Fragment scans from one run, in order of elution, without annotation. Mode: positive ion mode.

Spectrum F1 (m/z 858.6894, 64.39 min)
 Peak m/z       int
-------------------
 184.0267       100
 207.9391         8
 504.4688         3
 594.6145         4
 651.6873        10
 673.5646        64
 691.6627         3
 760.6134         8
 771.6183        24
 815.7462         3

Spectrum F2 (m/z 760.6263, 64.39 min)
 Peak m/z       int
-------------------
 124.9997         3
 184.0730       100
 185.0767        12
 369.3356        15
 370.3393        17
 392.2917         2
 393.2952         2

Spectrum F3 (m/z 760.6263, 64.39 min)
 Peak m/z       int
-------------------
 184.0100       100
 185.0057        16
 369.3804         9
 370.4156        13
 392.3231        43
 393.2827        33
 743.7089        18

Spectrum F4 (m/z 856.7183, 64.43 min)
 Peak m/z       int
-------------------
 184.2098        87
 559.5620        58
 616.4732        52
 673.4774        92
 782.4830       100
 797.6993        94
 813.9117        64
 820.8214        44
 838.9272        89
 847.6360        63

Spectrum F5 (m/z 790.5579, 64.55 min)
 Peak m/z       int
-------------------
 120.9659         2
 124.9996         3
 164.0080         4
 184.0730       100
 185.0766        15
 186.0774         4
 649.5159         8

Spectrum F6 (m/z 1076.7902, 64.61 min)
 Peak m/z       int
-------------------
 425.3236        39
 426.4768        58
 454.1646        43
 575.7759        69
 766.5502       100
 953.7349        41
 975.2627        75
1018.8241        99
1045.2861        41
1059.4567        53

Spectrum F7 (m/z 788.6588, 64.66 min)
 Peak m/z       int
-------------------
 184.0375       100
 391.3121         4
 392.2619        11
 393.4296         4
 394.3166         5
 504.2817         2
 577.6279         3
 647.7061        17
 770.7762        11
 772.0216         2

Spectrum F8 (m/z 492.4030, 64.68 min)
 Peak m/z       int
-------------------
 178.1028        33
 351.1818        29
 419.6849        10
 439.5317        53
 447.5222       100

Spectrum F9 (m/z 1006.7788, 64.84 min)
 Peak m/z       int
-------------------
 380.3132         9
 425.0042         4
 430.3372         3
 570.4226         3
 599.5092         4
 627.5935       100
 628.5082        15
 665.7664         3
 965.2841         3
 989.1068        16

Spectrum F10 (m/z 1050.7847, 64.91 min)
 Peak m/z       int
-------------------
 400.2032        21
 442.2776        11
 526.3280        43
 544.2659        23
 746.7551        32
 764.7195       100
 867.9719        12
 990.9513        15
 992.0273        11
1032.9821        15

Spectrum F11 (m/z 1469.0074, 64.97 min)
 Peak m/z       int
-------------------
 597.6934        15
 598.4694        12
 853.4552        10
 871.5275       100
 872.5862        67
 875.5496        21
 876.5303        17
 893.4478        14
 894.6228        12
 919.6118         6

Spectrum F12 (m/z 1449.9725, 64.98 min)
 Peak m/z       int
-------------------
 602.6678        40
 847.6110        44
 848.3374        33
 849.6583        59
 850.6046        63
 851.6066        57
 872.5514        34
 874.6038       100
 875.6958        95
 876.7690        72

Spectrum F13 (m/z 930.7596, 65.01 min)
 Peak m/z       int
-------------------
 696.7188        22
 818.9431        38
 841.8378        24
 855.8857        32
 870.0779        29
 887.9038        26
 897.5756        27
 909.6803        23
 911.8007       100
 913.0657        69

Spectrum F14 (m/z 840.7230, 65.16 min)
 Peak m/z       int
-------------------
 297.3167        28
 574.4106        17
 655.7898        91
 660.7648        64
 678.8838       100
 742.7487        29
 753.5093        21
 777.7554        44
 778.8986        16
 781.7054        41

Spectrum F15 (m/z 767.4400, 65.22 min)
 Peak m/z       int
-------------------
 265.2619        46
 293.2456        12
 571.8424         8
 586.5394        43
 587.7234       100
 605.8965        80
 651.6121        23
 669.7063        14
 725.8420        13
 749.8344        26

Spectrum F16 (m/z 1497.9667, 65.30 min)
 Peak m/z       int
-------------------
 849.5699        61
 871.5222        82
 872.5045       100
 873.4897        45
 875.5990        72
 895.5808        40
 897.5104        93
 899.5756        93
 900.5813        90
 923.5706        71

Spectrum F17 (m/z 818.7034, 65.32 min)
 Peak m/z       int
-------------------
 184.0831        67
 449.5271        72
 565.2023       100
 566.7271        39
 583.4553        97
 672.7045        87
 719.7185        64
 791.7725        34

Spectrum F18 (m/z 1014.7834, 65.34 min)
 Peak m/z       int
-------------------
  93.0698         4
  95.0854         4
 279.2678         5
 282.2787        21
 307.2992         5
 310.3100        25
 385.2731        14
 532.5443        78
 612.5106         5
 630.5209       100

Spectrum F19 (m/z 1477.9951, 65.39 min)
 Peak m/z       int
-------------------
 602.6934        97
 850.8064        99
 851.6390        61
 872.5923        60
 873.7811        44
 875.7867       100
 876.7072        78
 877.5756        64
 878.6340        70
1459.3745        48

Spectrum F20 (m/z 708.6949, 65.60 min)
 Peak m/z       int
-------------------
 184.0733         5
 198.1483         2
 264.2666         3
 299.6859         3
 439.2011         3
 495.2649        59
 551.3278       100
 607.3900        71
 663.4522        16
 672.6571         2

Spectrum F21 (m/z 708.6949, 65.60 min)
 Peak m/z       int
-------------------
 396.4365        70
 451.5251        56
 471.4084       100
 521.7881        78
 525.7521        59
 529.6630        72
 596.7060        71
 653.6948        58
 687.4617        53
 690.7457        52

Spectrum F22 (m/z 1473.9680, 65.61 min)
 Peak m/z       int
-------------------
 575.4908        27
 603.5802        21
 849.6501        76
 871.5178        54
 872.5911        18
 873.5499        21
 875.6405        26
 877.6471        47
 897.5382        31
 899.6562       100

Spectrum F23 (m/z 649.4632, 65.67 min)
 Peak m/z       int
-------------------
 339.3373        13
 347.1901         5
 363.3452        13
 385.3742         7
 386.3047        10
 441.3825        43
 442.3768       100
 443.3506        39
 592.5316        28
 593.5295        22

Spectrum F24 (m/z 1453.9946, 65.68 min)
 Peak m/z       int
-------------------
 602.7163        22
 605.5304        24
 642.4530        26
 851.3386        49
 876.6029       100
 877.4974        46
 878.6055        33
 880.5294        26
 975.6942        35
1043.1102        45

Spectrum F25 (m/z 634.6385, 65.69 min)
 Peak m/z       int
-------------------
  95.0854         5
 252.2681         9
 253.2714        11
 264.2682        71
 265.2716       100
 266.2748        34
 268.2995        14
 282.2787        13
 283.2822        19
 284.2852         7

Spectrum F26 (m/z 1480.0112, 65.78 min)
 Peak m/z       int
-------------------
 601.7003        31
 602.7275        43
 603.7163        60
 627.7371        36
 851.6230        21
 875.8142        29
 876.5696       100
 877.5681        64
 878.7181        30
1462.0420        22

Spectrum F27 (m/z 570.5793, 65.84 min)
 Peak m/z       int
-------------------
 304.1865        36
 317.2644        33
 430.1505        43
 451.1919        32
 462.5183        54
 464.8393        30
 534.8092       100
 552.3245        91
 553.5732        84
 554.2768        50

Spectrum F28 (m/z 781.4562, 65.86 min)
 Peak m/z       int
-------------------
 235.2856         6
 319.3811         6
 340.0358        38
 389.4643        68
 390.3153         6
 408.1769         5
 683.8207         5
 762.6194         9
 763.8132        41
 764.5101       100

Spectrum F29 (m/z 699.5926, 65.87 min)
 Peak m/z       int
-------------------
 269.2514         6
 357.2725        48
 375.2665        17
 385.3308         3
 429.2968       100
 429.9424         5
 681.6335        47
 682.4431         2

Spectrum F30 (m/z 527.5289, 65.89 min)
 Peak m/z       int
-------------------
 237.1834        36
 387.4357        94
 455.8434        62
 473.5771        22
 480.4709       100
 484.3918        55
 507.5061        17
 510.2093        41
 524.5502        54

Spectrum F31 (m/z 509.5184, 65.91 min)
 Peak m/z       int
-------------------
 417.4482         3
 434.5309         5
 435.4717        22
 453.5269         3
 454.5132        26
 455.4690       100
 491.5136         2

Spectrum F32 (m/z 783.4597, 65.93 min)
 Peak m/z       int
-------------------
 184.1234        11
 340.0784        17
 342.0759        12
 389.4244        33
 407.4077       100
 408.4424        41
 603.6754         8
 724.6787        18
 765.5353        12
 766.4877        81

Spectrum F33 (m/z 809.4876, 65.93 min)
 Peak m/z       int
-------------------
 184.1909        26
 264.2943        17
 422.1947        24
 494.9441        48
 624.5457        22
 711.7560        29
 765.7693        31
 766.7729       100
 767.5889        42
 791.9292        15

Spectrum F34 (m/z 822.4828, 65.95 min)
 Peak m/z       int
-------------------
 292.2830        10
 630.6944        28
 642.8140       100
 652.4471        15
 660.7361        29
 667.6122        12
 749.3798        25
 769.8853        12
 795.1191        12
 805.0629        11

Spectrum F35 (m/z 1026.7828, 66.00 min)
 Peak m/z       int
-------------------
 462.2842        16
 760.8394        14
 772.4204        21
 877.5298        21
 901.0549        24
 969.1013        15
 971.6237       100
 980.0066        28
1008.2316        38
1010.4148        21

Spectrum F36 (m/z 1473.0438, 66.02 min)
 Peak m/z       int
-------------------
  91.0542         5
  95.0860         6
 256.9592        13
 274.9689       100
 420.9062         4
 575.5046        11
 576.5038         7
 602.5270         7
 887.4376         4
1297.7762        14

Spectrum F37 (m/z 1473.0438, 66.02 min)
 Peak m/z       int
-------------------
 849.5925       100
 850.6477        28
 871.4928        46
 873.6377        50
 874.5992        35
 875.5736        56
 876.5911        51
 897.6884        85
 898.5670        63
 899.5684        27

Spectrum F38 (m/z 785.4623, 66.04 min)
 Peak m/z       int
-------------------
 184.0758        10
 187.0382        18
 595.8182        13
 602.7391        37
 621.6602        12
 659.7804        28
 726.5701        53
 757.8104        15
 767.8206        74
 768.6510       100

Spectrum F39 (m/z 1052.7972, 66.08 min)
 Peak m/z       int
-------------------
 391.7488        29
 526.5226        63
 748.6970        24
 766.7522        81
 869.7632       100
 989.8931        43
 991.2379        42
 993.8613        85
1034.1543        53
1034.9341        91

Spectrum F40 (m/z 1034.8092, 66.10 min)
 Peak m/z       int
-------------------
 341.2801         4
 627.6558       100
 655.7928         4
 730.2142         4
 873.4600         4
 987.9061         4
 998.1196         5
1015.9869         8
1017.2114        11
1017.9935         6

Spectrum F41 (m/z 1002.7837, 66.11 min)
 Peak m/z       int
-------------------
 283.3214        70
 341.3444        55
 494.6513       100
 746.5560        66
 764.8586        64
 824.9414        49
 868.7040        60
 904.7255        93
 915.0322        66
 985.0587        62

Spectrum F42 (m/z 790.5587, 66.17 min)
 Peak m/z       int
-------------------
 184.0153        69
 185.0630        12
 605.6129        57
 610.7396        12
 628.7897         8
 649.5732       100
 667.4084        13
 692.8202        12
 747.4880        70
 772.9644        21

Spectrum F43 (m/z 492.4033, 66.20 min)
 Peak m/z       int
-------------------
 167.1241        29
 314.0687        73
 338.3821        30
 381.0293       100
 473.9415        49

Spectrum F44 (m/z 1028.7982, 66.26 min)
 Peak m/z       int
-------------------
 520.6189        28
 637.8848        25
 946.1064        15
 969.8958        19
 972.7642       100
 973.6807        18
 998.1765         8
 998.9331        24
1011.1696        26
1012.4739        14

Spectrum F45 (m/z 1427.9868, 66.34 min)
 Peak m/z       int
-------------------
  95.0854         7
 256.9577        12
 274.9688       100
 550.4906        13
 575.5037        13
 576.5053        15
 577.5128        15
 578.5198        16
 605.5461         7
1297.4954        19

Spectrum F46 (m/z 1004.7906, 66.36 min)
 Peak m/z       int
-------------------
 496.5915        85
 661.6964        73
 766.8746        77
 775.9810        68
 838.9269        83
 919.7401        79
 944.1367        61
 978.0972        60
 987.2400        95
 988.2188       100

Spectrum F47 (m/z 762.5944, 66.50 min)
 Peak m/z       int
-------------------
 184.0217       100
 185.0365         7
 186.0427         3

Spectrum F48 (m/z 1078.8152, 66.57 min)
 Peak m/z       int
-------------------
 425.5031        32
 866.6583        46
 873.8197        74
 990.9553        87
 993.1783        33
1008.1383        86
1019.9490        92
1051.0281        40
1061.0880       100

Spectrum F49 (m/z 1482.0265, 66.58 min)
 Peak m/z       int
-------------------
 602.6041        26
 603.6350        28
 604.7001        27
 605.6598        20
 875.7056        20
 876.6536        88
 877.5773        71
 878.6584       100
 879.6848        85
 880.7095        28

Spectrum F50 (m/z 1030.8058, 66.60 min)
 Peak m/z       int
-------------------
 389.0057        73
 415.1983        25
 678.6309        25
 765.5913        27
 766.7563        47
 863.9148        47
 970.8027        35
 971.4830        38
 986.0917        58
1012.9779       100

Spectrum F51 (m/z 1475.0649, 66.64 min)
 Peak m/z       int
-------------------
 575.5355        29
 849.4734        72
 850.5188        52
 871.5142        60
 872.4757        42
 873.6122        27
 877.5383        44
 897.5585        38
 899.5878       100
 900.6169        60

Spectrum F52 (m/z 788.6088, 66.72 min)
 Peak m/z       int
-------------------
 184.0202       100
 282.3124         3
 392.3630        18
 420.3526         5
 441.5062         2
 504.4040         3
 533.4415         3
 603.8733         4
 647.7594         2
 770.9207        13

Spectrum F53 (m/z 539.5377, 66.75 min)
 Peak m/z       int
-------------------
 185.0673         4
 239.1248         4
 255.2332         3
 351.3040         3
 357.1792         7
 380.1431         4
 465.6869         8
 467.5198        29
 510.6535         5
 521.4977       100

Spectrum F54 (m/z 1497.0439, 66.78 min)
 Peak m/z       int
-------------------
 598.6609        28
 871.6528        91
 872.6377        45
 874.6982        25
 897.6058        36
 898.6849        21
 899.5781       100
 900.5369        41
 903.6212        24
 921.4879        19

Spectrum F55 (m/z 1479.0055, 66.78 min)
 Peak m/z       int
-------------------
  95.0852         9
 256.9580        12
 265.2531         6
 274.9688       100
 275.9725         7
 601.5156        15
 602.5228        21
 603.5286        25
 604.5374        22
 605.5419         9

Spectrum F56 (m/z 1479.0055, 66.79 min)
 Peak m/z       int
-------------------
 601.5306        27
 602.5607        23
 603.5764        29
 604.5579        24
 875.5750        59
 876.5925        87
 877.5637        81
 878.5752       100
 879.5460        28
 901.7091         8

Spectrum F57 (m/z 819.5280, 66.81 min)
 Peak m/z       int
-------------------
 307.3571        35
 311.3517        49
 463.7848        76
 527.6327        31
 563.4507        34
 678.8213       100
 732.6803        39
 789.5975        35
 792.9222        59
 798.3960        30

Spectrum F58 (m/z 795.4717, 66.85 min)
 Peak m/z       int
-------------------
 264.3109        55
 368.4204         8
 535.5747         8
 614.6432        13
 615.6964       100
 617.9107        24
 633.7522        34
 739.7524         7
 777.3038         6
 777.9304         7

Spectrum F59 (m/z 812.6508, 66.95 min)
 Peak m/z       int
-------------------
 184.1166        14
 630.6954        24
 631.7864        68
 632.7590       100
 633.6359         9
 634.8141        12
 649.8464        14
 650.7361        40
 794.9323        13
 795.9844        13

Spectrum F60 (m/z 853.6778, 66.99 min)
 Peak m/z       int
-------------------
 480.5470        11
 579.7689        42
 613.3867        13
 643.4498        15
 737.7396        15
 765.9871        21
 810.5028        33
 816.7169        20
 827.0406        19
 835.8463       100

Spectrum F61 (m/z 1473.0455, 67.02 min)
 Peak m/z       int
-------------------
 575.7151        46
 849.6718       100
 850.6560        60
 871.6320        86
 872.7340        62
 874.6332        56
 875.5436        45
 876.6093        97
 897.6089        80
 898.5439        78

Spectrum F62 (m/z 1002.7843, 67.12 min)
 Peak m/z       int
-------------------
 414.3722        33
 566.5209        46
 841.0409        44
 941.8590        82
 943.9991        39
 945.2080        41
 971.8566        34
 984.2189       100
 985.2062        89
 986.0498        45

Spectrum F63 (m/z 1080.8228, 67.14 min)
 Peak m/z       int
-------------------
 401.2606        54
 441.2969        72
 551.4470        46
 770.7251       100
 790.5873        53
 840.4199        43
 982.3087        68
1021.8798        47
1038.0782        45
1062.4470        89

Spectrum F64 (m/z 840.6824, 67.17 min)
 Peak m/z       int
-------------------
 639.7911        19
 655.7150        16
 656.7389        19
 660.2567        20
 660.9438        22
 678.6851        49
 745.6440        21
 781.5438        13
 805.2495        18
 823.0331       100

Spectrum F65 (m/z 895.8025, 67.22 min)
 Peak m/z       int
-------------------
 466.3230        27
 498.2764        37
 525.6456        29
 609.5436        28
 621.7092        27
 622.6542        42
 775.5892        27
 808.1598        26
 836.8799       100
 877.9934        94

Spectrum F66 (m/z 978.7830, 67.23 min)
 Peak m/z       int
-------------------
 536.7582        33
 537.5584        49
 616.6209        42
 894.7299        45
 916.0610        48
 921.8629        41
 949.8942        67
 952.2252        32
 960.1245        34
 960.9940       100

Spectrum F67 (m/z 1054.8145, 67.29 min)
 Peak m/z       int
-------------------
 526.7686       100
 931.1711        54

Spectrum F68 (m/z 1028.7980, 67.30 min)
 Peak m/z       int
-------------------
 584.8823        20
 624.8644        20
 845.9938        28
 968.8411       100
 969.6237        70
 993.0117        25
 997.9594        21
 998.8469        72
1007.8450        29
1011.7938        27

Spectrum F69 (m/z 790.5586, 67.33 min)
 Peak m/z       int
-------------------
 546.1108        38
 598.5477        33
 605.7338        56
 610.9219       100
 613.1339        42
 649.4858        47
 667.9575        45
 698.5498        35
 772.5480        49
 773.3306        72

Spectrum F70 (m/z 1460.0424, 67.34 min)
 Peak m/z       int
-------------------
 810.9938        35
 835.0983       100
 849.6937        35
 879.8284        33
 887.5300        40
 978.2954        28
1210.4170        34
1401.3994        33
1416.2847        29
1441.1799        67

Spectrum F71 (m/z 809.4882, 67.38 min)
 Peak m/z       int
-------------------
 184.0663         6
 193.2044         2
 340.0056        14
 417.4526        37
 435.5281       100
 629.7397         2
 750.4845         2
 792.3741        28

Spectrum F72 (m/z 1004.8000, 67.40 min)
 Peak m/z       int
-------------------
 521.4998        32
 634.3396        50
 764.6204        38
 766.8053        60
 819.8551        30
 873.9937        29
 943.6550        89
 945.0249       100
 986.0544        98
 987.0741        71

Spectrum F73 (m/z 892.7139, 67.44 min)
 Peak m/z       int
-------------------
 226.0493       100
 430.3853        29
 564.5190        42
 648.6390        29
 674.5445        40
 781.7026        30
 810.6670        35
 849.8004        37
 860.7761        43
 874.8263        67

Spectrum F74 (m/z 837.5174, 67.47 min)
 Peak m/z       int
-------------------
 184.0758        73
 646.6888        31
 653.7130       100
 761.5759        32
 777.0149        34
 779.4819        49
 781.5698        23
 791.6820        26
 795.4113        97
 821.0476        34

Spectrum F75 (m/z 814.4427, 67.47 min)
 Peak m/z       int
-------------------
 164.0077        19
 184.0728       100
 207.9978         4
 241.0235         4
 423.3786         8
 571.2462         5
 651.5240         8
 673.5156        36
 772.8154         5
 814.4427        65

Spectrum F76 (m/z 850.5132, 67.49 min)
 Peak m/z       int
-------------------
 509.4897        18
 510.2016        11
 530.4274        12
 575.7136        17
 576.7026       100
 697.5950        13
 707.7384        17
 744.7955        15
 821.8334        13
 832.7494        49

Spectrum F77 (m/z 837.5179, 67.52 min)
 Peak m/z       int
-------------------
 294.2703        21
 493.8224         7
 652.5760       100
 683.8127        11
 739.5931        40
 750.8055        13
 753.8843         6
 794.8242        26
 818.9470        21
 819.7256        15

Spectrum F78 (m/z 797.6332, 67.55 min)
 Peak m/z       int
-------------------
  95.0854         4
 109.1011         4
 123.1168         3
 135.1165         3
 149.1322         3
 197.0805        79
 198.0838        35
 199.0854         8
 766.6164         4
 797.6334       100

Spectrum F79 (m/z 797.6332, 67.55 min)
 Peak m/z       int
-------------------
 197.0657       100
 198.0477        64
 587.6920        23
 605.6785        21
 617.8146        38
 635.7209        27
 715.8051        29
 765.7986        73
 766.8469        26
 779.7804        54

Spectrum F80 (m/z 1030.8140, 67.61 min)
 Peak m/z       int
-------------------
 522.3203         9
 718.5026        12
 748.6400        11
 766.2045        11
 846.8268        27
 970.0742        19
 970.8700       100
 972.4962        24
1001.0658        10
1012.1606        26

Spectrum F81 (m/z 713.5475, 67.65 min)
 Peak m/z       int
-------------------
 197.0160       100
 237.1737         7
 461.5445        14
 495.3533         7
 529.6454        13
 629.6340         8
 631.6067         8
 681.5087        15
 694.7737        11
 695.7469        17

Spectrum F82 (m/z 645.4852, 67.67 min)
 Peak m/z       int
-------------------
 196.9858       100
 435.3766        11
 449.4174        12
 461.4598        10
 521.4625         7
 535.4764         9
 549.5015        10
 563.4385         9
 613.5397        18
 627.4863        16

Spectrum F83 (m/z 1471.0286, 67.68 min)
 Peak m/z       int
-------------------
 847.9308        63
 849.5505        45
 871.6655        61
 872.6119        48
 875.2062        88
 893.5511        51
 895.5880       100
 896.4722        63
 897.7194        47
1452.8864        90

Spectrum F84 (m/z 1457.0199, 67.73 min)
 Peak m/z       int
-------------------
 577.6045        26
 605.6671        34
 851.6445        39
 852.6184        57
 853.5686       100
 877.6735        30
 879.7455        65
 880.6691        75
 881.6278        50
1440.4667        47

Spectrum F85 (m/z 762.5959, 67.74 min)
 Peak m/z       int
-------------------
 184.0494       100
 312.3754         4
 329.9457         4
 367.2005         5
 382.4575         5
 583.2626         9
 605.5505         6
 622.1415         5
 745.8118         3
 753.9714         6

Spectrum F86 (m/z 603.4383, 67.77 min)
 Peak m/z       int
-------------------
 149.1579         7
 247.2784        20
 265.2333       100
 280.3038         2
 321.3237        23
 322.3656         2
 338.3775         6
 529.6265        14
 547.6427         3
 585.7104         3

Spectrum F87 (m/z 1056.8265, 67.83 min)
 Peak m/z       int
-------------------
 769.9048        38
 770.6958        27
 792.7551        36
 873.7063        45
 995.7882        27
 997.8501       100
 999.5067        27
1021.2461        34
1038.3182        37
1039.1454        60

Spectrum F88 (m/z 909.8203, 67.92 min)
 Peak m/z       int
-------------------
 519.6996        52
 811.7015        59
 821.9232        73
 830.0405        47
 833.4229        45
 864.2460        71
 866.9476        56
 874.2222        84
 891.0367        43
 891.9348       100

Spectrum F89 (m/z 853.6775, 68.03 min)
 Peak m/z       int
-------------------
 238.2734        14
 558.9192        12
 573.7618        41
 662.6238        12
 673.8585        12
 687.6932        17
 798.2550        43
 807.9673        36
 824.9364        33
 835.8055       100

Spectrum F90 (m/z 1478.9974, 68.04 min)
 Peak m/z       int
-------------------
 601.5509        31
 602.6654        11
 603.5758        32
 851.5038        22
 875.5397        94
 876.5641        28
 877.5670       100
 878.5256        32
 901.6379        20
 902.5804        10

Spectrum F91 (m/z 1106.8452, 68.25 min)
 Peak m/z       int
-------------------
 526.5022        40
 753.6809        14
 777.9117        19
 778.5360        20
 801.4614        13
 802.7659        28
 820.6506       100
 923.7537        14
1047.9061        65
1089.1295        45

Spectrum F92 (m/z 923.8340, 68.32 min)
 Peak m/z       int
-------------------
 384.2695        19
 649.7062       100
 650.6379        35
 762.2531        26
 801.5393        21
 838.7207        20
 865.7194        19
 881.0635        32
 905.2089        53
 906.2816        64

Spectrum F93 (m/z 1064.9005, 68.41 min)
 Peak m/z       int
-------------------
 717.6461        24
 780.4083        33
 781.2601        25
1003.1711        22
1007.3560        26
1018.0066        27
1019.9456        33
1028.7806        23
1047.0438       100
1047.9192        70

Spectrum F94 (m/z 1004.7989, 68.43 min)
 Peak m/z       int
-------------------
 586.6494        40
 602.5524        28
 632.5713        31
 644.5303        29
 692.7882        28
 756.7874        31
 871.9467        25
 941.9858        25
 945.0153       100
 986.9480        83

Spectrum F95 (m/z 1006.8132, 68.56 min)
 Peak m/z       int
-------------------
 264.2841        63
 265.2124        55
 558.8082        48
 587.6641        57
 591.5805        49
 683.7880        64
 694.7568        80
 882.1920        47
 966.7384        47
 988.1384       100

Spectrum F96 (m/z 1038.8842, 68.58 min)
 Peak m/z       int
-------------------
 467.4832        23
 897.9893        17
 976.0782        27
 977.3529        18
 979.0601        16
 980.0212        25
 985.9529        23
1020.3154        26
1021.0386       100
1022.0602        20

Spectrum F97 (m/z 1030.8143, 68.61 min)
 Peak m/z       int
-------------------
 264.2325        28
 612.6733        46
 614.6986         9
 630.7650        14
 846.8423        12
 847.9067         5
 970.0122         8
 970.8311       100
 971.8665        11
1012.9618         3

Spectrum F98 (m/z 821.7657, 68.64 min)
 Peak m/z       int
-------------------
 115.1531        21
 167.9784        34
 184.0733       100
 229.2441        22
 241.1731        20
 288.7603        23
 499.6617        21
 514.1547        23
 602.2263        22
 800.1378        24

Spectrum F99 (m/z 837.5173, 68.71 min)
 Peak m/z       int
-------------------
 339.9897        12
 341.0544         6
 445.5105        13
 446.4849        51
 463.5310        17
 464.5222       100
 653.6149        32
 761.5315         7
 791.7184         7
 821.4633        32

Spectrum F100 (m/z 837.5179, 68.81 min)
 Peak m/z       int
-------------------
 291.3551         3
 339.9703        17
 445.4801        50
 463.4853       100
 464.2101         3
 652.5951        10
 819.8743         6
 820.5200        18

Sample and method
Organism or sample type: Mus musculus
Mass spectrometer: LTQ Orbitrap Velos
Time: 2 days
Strain: C57BL/6J
Method: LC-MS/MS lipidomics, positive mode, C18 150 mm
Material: brain cortex
Treatment: West Nile virus E218A mutant
Extract: MPLEx chloroform/methanol, lipid phase
Study: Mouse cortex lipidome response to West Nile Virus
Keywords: omics, lipidomics, WNV
